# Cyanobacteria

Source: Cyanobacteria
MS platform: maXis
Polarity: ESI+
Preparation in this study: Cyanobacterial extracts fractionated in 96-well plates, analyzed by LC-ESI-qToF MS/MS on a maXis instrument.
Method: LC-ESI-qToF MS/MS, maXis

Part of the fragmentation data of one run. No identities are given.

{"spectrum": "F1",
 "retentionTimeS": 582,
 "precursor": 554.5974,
 "MZ": [135.050, 173.154, 177.109, 184.885, 188.113, 191.023, 216.920, 226.948, 290.931, 312.871, 362.935, 388.180, 392.816, 419.859, 420.879, 454.739, 460.733, 515.741, 521.351, 540.779, 543.869, 545.356, 551.631, 551.811, 551.883, 552.399, 552.644, 552.853],
 "relInt": [84, 38, 37, 42, 49, 34, 35, 42, 34, 39, 42, 34, 39, 37, 45, 45, 38, 37, 40, 35, 37, 39, 45, 35, 73, 100, 42, 48]}

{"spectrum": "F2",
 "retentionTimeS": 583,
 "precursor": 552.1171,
 "MZ": [158.959, 226.951, 280.898, 346.786, 405.205, 417.234, 418.124, 425.304, 503.751, 532.367, 540.751, 542.377, 543.397, 544.873, 548.842, 550.615],
 "relInt": [62, 47, 68, 53, 59, 59, 55, 59, 100, 70, 55, 62, 61, 53, 74, 61]}

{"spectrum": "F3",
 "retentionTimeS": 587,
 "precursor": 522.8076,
 "MZ": [166.084, 184.883, 234.141, 249.917, 262.939, 263.139, 269.922, 271.313, 288.922, 305.235, 310.181, 314.232, 317.906, 337.855, 340.255, 349.174, 357.142, 367.802, 369.151, 388.841, 389.845, 390.261, 395.962, 439.150, 453.179, 488.778, 519.565, 520.583],
 "relInt": [35, 48, 65, 39, 60, 46, 54, 59, 42, 42, 40, 47, 35, 37, 37, 35, 48, 45, 48, 100, 43, 56, 43, 39, 43, 45, 45, 85]}

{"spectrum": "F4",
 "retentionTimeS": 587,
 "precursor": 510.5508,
 "MZ": [226.946, 242.927, 256.264, 264.895, 316.982, 345.277, 370.980, 373.718, 374.218, 375.879, 400.238, 405.198, 439.158, 442.865, 444.801, 446.326, 471.801, 479.531, 491.333, 499.856, 506.999, 507.860, 508.362, 508.548, 508.585],
 "relInt": [22, 22, 24, 24, 40, 30, 24, 29, 33, 22, 23, 26, 26, 40, 29, 30, 17, 22, 30, 33, 31, 27, 23, 100, 76]}

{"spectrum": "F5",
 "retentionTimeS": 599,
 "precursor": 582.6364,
 "MZ": [158.962, 173.154, 185.132, 193.080, 205.107, 226.953, 238.909, 301.209, 308.886, 321.969, 362.917, 378.894, 382.848, 424.907, 430.904, 444.911, 447.890, 473.264, 482.578, 518.824, 548.340, 553.398, 567.369, 575.545, 579.610, 579.926, 580.416, 580.634],
 "relInt": [40, 45, 55, 48, 45, 100, 47, 39, 92, 40, 80, 54, 53, 45, 39, 44, 74, 40, 52, 55, 51, 42, 56, 55, 53, 53, 75, 46]}

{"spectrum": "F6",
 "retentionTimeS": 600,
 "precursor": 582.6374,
 "MZ": [140.081, 158.963, 172.122, 173.156, 174.009, 214.148, 226.951, 243.173, 255.291, 282.355, 284.841, 288.088, 288.923, 330.241, 333.922, 343.273, 359.260, 362.928, 376.139, 430.919, 442.854, 446.891, 468.296, 493.273, 514.940, 570.075, 579.323, 579.926],
 "relInt": [36, 31, 44, 31, 34, 40, 100, 38, 31, 45, 30, 35, 41, 32, 38, 30, 37, 31, 37, 31, 30, 30, 33, 33, 31, 41, 37, 33]}

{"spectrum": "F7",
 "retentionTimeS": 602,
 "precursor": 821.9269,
 "MZ": [158.959, 226.948, 237.117, 238.925, 264.932, 288.923, 332.912, 361.243, 362.928, 430.912, 466.549, 476.201, 488.916, 498.905, 530.870, 536.854, 551.132, 585.423, 621.851, 630.115, 635.893, 685.130, 686.712, 732.670, 744.719, 750.988, 770.869, 785.545],
 "relInt": [46, 100, 28, 31, 25, 21, 25, 28, 38, 25, 24, 22, 21, 24, 27, 25, 22, 24, 21, 24, 22, 27, 27, 26, 24, 22, 22, 23]}

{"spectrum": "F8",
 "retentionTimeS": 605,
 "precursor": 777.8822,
 "MZ": [158.967, 174.028, 201.954, 220.933, 226.947, 226.981, 243.949, 301.798, 306.915, 309.164, 362.930, 378.915, 424.900, 430.926, 442.863, 461.890, 492.553, 495.309, 498.920, 508.903, 509.612, 540.902, 627.940, 660.764, 701.795, 774.621, 774.890, 775.167],
 "relInt": [78, 41, 38, 45, 100, 47, 32, 36, 36, 34, 41, 38, 34, 58, 37, 34, 37, 34, 41, 36, 38, 35, 34, 44, 36, 38, 33, 35]}

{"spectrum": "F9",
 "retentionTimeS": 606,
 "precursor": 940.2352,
 "MZ": [174.940, 189.169, 226.952, 264.932, 314.911, 381.814, 400.821, 420.886, 446.980, 466.534, 467.538, 468.536, 481.749, 495.305, 529.212, 531.168, 552.581, 566.897, 575.123, 592.188, 613.099, 726.730, 741.763, 754.744, 771.841, 848.560, 885.725, 906.316],
 "relInt": [9, 7, 23, 10, 10, 7, 8, 7, 9, 100, 75, 30, 8, 12, 8, 10, 7, 12, 8, 7, 7, 7, 7, 7, 7, 10, 8, 8]}

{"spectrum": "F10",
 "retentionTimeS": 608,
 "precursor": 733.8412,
 "MZ": [90.985, 158.963, 226.950, 280.919, 305.166, 307.119, 327.224, 343.158, 361.923, 362.928, 365.148, 430.913, 437.492, 537.555, 601.198, 664.603, 701.461],
 "relInt": [33, 91, 100, 30, 29, 26, 24, 29, 32, 29, 27, 51, 23, 24, 24, 35, 29]}

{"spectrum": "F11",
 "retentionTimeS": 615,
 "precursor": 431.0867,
 "MZ": [109.100, 148.192, 158.963, 159.072, 194.074, 208.832, 226.950, 227.956, 227.996, 228.958, 252.874, 277.166, 294.938, 298.876, 311.283, 320.857, 362.699, 362.931, 363.993, 393.275, 396.089, 415.249, 416.341, 428.222, 428.334, 429.165, 429.293, 429.336],
 "relInt": [10, 4, 19, 5, 6, 4, 100, 3, 5, 5, 12, 4, 4, 4, 4, 8, 4, 9, 4, 6, 4, 4, 5, 6, 4, 7, 8, 5]}

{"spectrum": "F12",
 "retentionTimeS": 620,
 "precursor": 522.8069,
 "MZ": [90.974, 115.051, 153.993, 184.887, 220.929, 226.955, 228.891, 237.143, 250.235, 252.877, 270.312, 271.320, 306.897, 317.904, 320.862, 348.001, 357.135, 378.862, 386.172, 388.849, 439.371, 453.171, 456.840, 471.975, 485.795, 486.699, 502.988, 520.577],
 "relInt": [14, 13, 17, 24, 15, 21, 13, 16, 16, 17, 15, 18, 15, 26, 39, 18, 13, 17, 16, 45, 14, 14, 23, 14, 20, 13, 14, 100]}

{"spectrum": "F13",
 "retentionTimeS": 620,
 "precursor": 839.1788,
 "MZ": [158.960, 226.949, 227.952, 244.965, 251.152, 264.927, 320.862, 325.872, 365.136, 368.810, 370.796, 373.226, 379.371, 430.913, 452.531, 498.892, 566.883, 593.818, 609.672, 617.188, 634.867, 702.855, 703.891, 704.960, 770.849, 783.206, 803.546, 837.571],
 "relInt": [21, 100, 17, 10, 9, 9, 11, 11, 9, 11, 9, 8, 8, 26, 8, 9, 26, 8, 8, 11, 25, 30, 14, 9, 11, 9, 8, 8]}

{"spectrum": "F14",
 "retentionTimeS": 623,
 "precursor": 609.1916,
 "MZ": [123.042, 158.962, 173.152, 201.954, 226.946, 242.921, 249.110, 294.937, 307.301, 336.930, 342.189, 389.849, 430.908, 457.239, 465.204, 472.900, 473.919, 474.937, 525.295, 525.838, 540.753, 600.940, 601.950, 605.431, 606.369, 606.969, 607.352, 607.457],
 "relInt": [42, 59, 34, 34, 100, 41, 39, 37, 34, 31, 34, 34, 31, 35, 34, 60, 34, 30, 37, 29, 33, 35, 44, 33, 41, 39, 32, 32]}

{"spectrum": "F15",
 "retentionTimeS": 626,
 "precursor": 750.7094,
 "MZ": [226.951, 235.144, 242.924, 261.104, 263.130, 283.111, 300.851, 315.055, 316.979, 362.921, 393.301, 396.989, 399.232, 403.182, 424.825, 430.922, 458.870, 465.226, 474.373, 682.004, 685.771, 690.694, 693.431, 709.381, 710.386, 711.378, 712.381, 713.374],
 "relInt": [26, 10, 12, 9, 9, 13, 9, 10, 10, 16, 9, 11, 12, 10, 12, 27, 12, 10, 10, 11, 15, 11, 10, 100, 53, 51, 33, 15]}

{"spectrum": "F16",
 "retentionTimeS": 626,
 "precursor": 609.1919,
 "MZ": [163.108, 200.948, 226.953, 240.962, 274.816, 278.798, 306.893, 314.850, 330.733, 333.943, 336.928, 402.819, 404.918, 428.845, 430.910, 447.905, 464.141, 472.899, 475.952, 553.609, 568.540, 569.388, 576.371, 597.505, 603.919, 605.406, 606.370, 606.431],
 "relInt": [69, 100, 97, 54, 65, 66, 66, 62, 78, 71, 54, 57, 93, 62, 68, 51, 56, 57, 78, 54, 62, 75, 82, 85, 69, 60, 75, 53]}

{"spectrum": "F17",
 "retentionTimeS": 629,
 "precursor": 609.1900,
 "MZ": [158.964, 169.044, 200.948, 214.156, 226.956, 243.172, 262.929, 282.312, 306.899, 320.861, 369.261, 388.847, 396.885, 405.834, 472.898, 474.910, 539.817, 540.886, 569.380, 577.374, 578.379, 580.280, 600.425, 603.458, 606.409, 606.644, 606.887, 607.386],
 "relInt": [64, 45, 78, 43, 78, 51, 44, 76, 90, 36, 41, 48, 50, 39, 56, 40, 54, 36, 43, 50, 60, 38, 39, 43, 71, 51, 100, 50]}

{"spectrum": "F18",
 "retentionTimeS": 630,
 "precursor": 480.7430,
 "MZ": [158.961, 184.885, 191.884, 202.094, 242.291, 243.940, 248.183, 250.137, 255.124, 256.295, 270.314, 276.936, 280.921, 312.850, 338.367, 343.212, 347.168, 371.144, 388.842, 409.739, 411.711, 421.871, 441.286, 444.301, 445.304, 445.774, 478.219, 478.397],
 "relInt": [84, 63, 76, 60, 57, 81, 59, 63, 57, 59, 100, 57, 62, 57, 62, 57, 65, 71, 59, 63, 68, 84, 59, 62, 79, 67, 62, 65]}

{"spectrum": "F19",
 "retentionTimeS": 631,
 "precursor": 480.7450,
 "MZ": [90.976, 138.144, 140.969, 224.129, 226.249, 226.946, 228.265, 243.935, 254.280, 256.296, 283.317, 310.833, 319.961, 323.161, 336.288, 340.038, 343.130, 345.124, 357.341, 364.884, 372.161, 416.746, 436.996, 446.279, 456.833, 474.259, 478.545, 479.095],
 "relInt": [38, 60, 38, 50, 49, 100, 44, 38, 46, 48, 49, 38, 43, 47, 39, 45, 40, 43, 45, 40, 47, 46, 53, 43, 49, 41, 55, 39]}

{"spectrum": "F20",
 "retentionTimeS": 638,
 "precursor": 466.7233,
 "MZ": [170.015, 206.234, 226.954, 228.959, 242.294, 243.280, 270.317, 293.192, 301.208, 321.140, 367.298, 396.258, 400.794, 414.380, 419.431, 425.344, 430.913, 432.287, 448.804, 464.524],
 "relInt": [50, 48, 100, 48, 39, 38, 38, 39, 45, 40, 54, 39, 57, 45, 37, 39, 40, 62, 40, 52]}

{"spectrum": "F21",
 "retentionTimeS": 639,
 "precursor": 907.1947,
 "MZ": [158.961, 226.949, 247.135, 283.267, 294.935, 362.930, 363.943, 427.292, 430.911, 441.283, 456.876, 498.892, 498.925, 546.463, 565.194, 566.897, 587.227, 634.878, 639.654, 702.852, 706.771, 739.106, 770.855, 776.987, 807.883, 838.847, 887.759, 903.648],
 "relInt": [14, 100, 9, 12, 13, 27, 10, 8, 20, 9, 9, 16, 10, 8, 9, 22, 8, 22, 10, 13, 9, 8, 24, 9, 10, 12, 9, 9]}

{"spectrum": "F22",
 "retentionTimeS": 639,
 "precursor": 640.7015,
 "MZ": [158.970, 226.956, 242.914, 308.889, 313.298, 352.903, 357.138, 363.211, 366.140, 371.166, 390.867, 430.916, 439.150, 439.191, 440.159, 472.896, 486.870, 489.416, 503.090, 507.121, 508.950, 577.140, 611.417, 626.442, 629.948, 637.969, 638.612, 638.677],
 "relInt": [40, 100, 43, 45, 38, 42, 36, 45, 36, 42, 35, 48, 37, 40, 35, 70, 43, 46, 43, 79, 35, 37, 41, 35, 50, 50, 59, 41]}

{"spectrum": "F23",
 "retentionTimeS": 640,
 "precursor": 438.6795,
 "MZ": [149.019, 242.924, 262.903, 284.810, 304.152, 328.806, 329.239, 371.157, 372.999, 375.035, 389.420, 393.827, 397.230, 399.243, 419.342, 436.477, 437.109],
 "relInt": [47, 37, 41, 54, 37, 37, 34, 100, 47, 36, 37, 45, 52, 41, 47, 44, 69]}

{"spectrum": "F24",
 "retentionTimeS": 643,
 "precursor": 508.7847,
 "MZ": [158.961, 183.172, 188.100, 226.950, 227.954, 242.924, 256.255, 261.124, 262.913, 270.313, 306.218, 306.896, 320.864, 362.926, 364.214, 371.160, 373.170, 435.004, 439.147, 441.018, 441.156, 442.306, 443.881, 485.828, 490.537, 505.312, 506.573, 508.786],
 "relInt": [34, 17, 17, 100, 15, 18, 16, 16, 26, 27, 16, 29, 16, 16, 15, 42, 15, 15, 25, 19, 20, 16, 15, 16, 16, 16, 25, 16]}

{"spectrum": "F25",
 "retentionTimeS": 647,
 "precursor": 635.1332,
 "MZ": [133.985, 158.962, 159.969, 160.965, 173.144, 195.001, 209.157, 226.949, 243.175, 292.931, 318.160, 362.926, 363.921, 369.258, 370.403, 374.885, 429.286, 430.913, 431.979, 503.216, 566.829, 566.898, 596.237, 601.798, 611.896, 631.503, 632.443, 633.425],
 "relInt": [7, 37, 9, 8, 7, 8, 7, 100, 9, 7, 7, 64, 14, 7, 11, 8, 7, 51, 7, 7, 7, 7, 7, 7, 9, 8, 8, 16]}

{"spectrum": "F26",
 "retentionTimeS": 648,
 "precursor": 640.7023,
 "MZ": [115.111, 158.954, 160.970, 183.101, 226.951, 227.950, 272.209, 272.988, 301.168, 312.925, 352.861, 362.919, 371.153, 371.234, 374.881, 378.916, 430.916, 439.196, 441.267, 507.192, 598.965, 606.361, 607.405, 611.417, 620.674, 637.948, 638.387, 638.989],
 "relInt": [82, 46, 58, 46, 82, 59, 65, 59, 56, 60, 45, 100, 63, 65, 47, 55, 47, 62, 47, 59, 56, 53, 51, 58, 53, 50, 82, 58]}

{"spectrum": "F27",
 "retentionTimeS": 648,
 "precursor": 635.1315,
 "MZ": [90.975, 158.962, 159.964, 160.970, 170.954, 185.132, 226.949, 250.853, 272.189, 294.941, 302.201, 320.863, 328.255, 356.913, 362.925, 363.993, 365.912, 430.914, 431.919, 498.903, 563.493, 567.288, 568.901, 598.406, 598.916, 603.478, 632.418, 633.419],
 "relInt": [6, 21, 6, 7, 11, 9, 100, 6, 7, 13, 8, 6, 7, 9, 49, 7, 7, 41, 6, 10, 7, 7, 8, 7, 9, 6, 8, 21]}

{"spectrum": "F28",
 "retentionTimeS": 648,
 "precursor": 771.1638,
 "MZ": [158.963, 159.972, 184.885, 213.100, 226.950, 227.952, 294.938, 295.083, 362.923, 414.268, 430.912, 447.909, 461.820, 462.838, 472.909, 498.899, 511.877, 564.335, 566.886, 567.887, 568.886, 626.178, 634.871, 635.869, 661.785, 702.857, 739.442, 769.458],
 "relInt": [27, 8, 8, 7, 100, 8, 11, 7, 23, 8, 37, 8, 8, 7, 8, 43, 7, 7, 13, 11, 12, 7, 13, 9, 9, 15, 8, 10]}

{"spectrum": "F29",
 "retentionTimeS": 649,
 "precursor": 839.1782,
 "MZ": [158.962, 164.024, 226.949, 291.196, 294.941, 297.162, 347.180, 362.921, 373.038, 399.701, 410.466, 428.742, 430.910, 431.904, 452.857, 498.901, 499.918, 566.886, 625.805, 634.816, 636.859, 637.889, 685.421, 702.863, 703.854, 725.108, 775.624, 837.560],
 "relInt": [19, 8, 100, 9, 10, 9, 8, 39, 10, 9, 8, 10, 26, 8, 8, 16, 8, 36, 9, 10, 8, 8, 8, 36, 13, 8, 7, 15]}

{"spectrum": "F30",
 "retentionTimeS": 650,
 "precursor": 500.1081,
 "MZ": [71.005, 118.124, 133.058, 136.119, 158.962, 159.974, 162.993, 184.831, 184.888, 226.950, 227.953, 252.874, 263.120, 294.935, 294.967, 303.295, 318.859, 320.863, 320.909, 321.865, 362.929, 363.927, 388.855, 389.857, 430.911, 452.479, 496.572, 496.822],
 "relInt": [4, 4, 4, 6, 23, 4, 4, 5, 8, 100, 4, 4, 4, 8, 4, 5, 4, 8, 5, 4, 7, 8, 8, 4, 4, 5, 8, 5]}
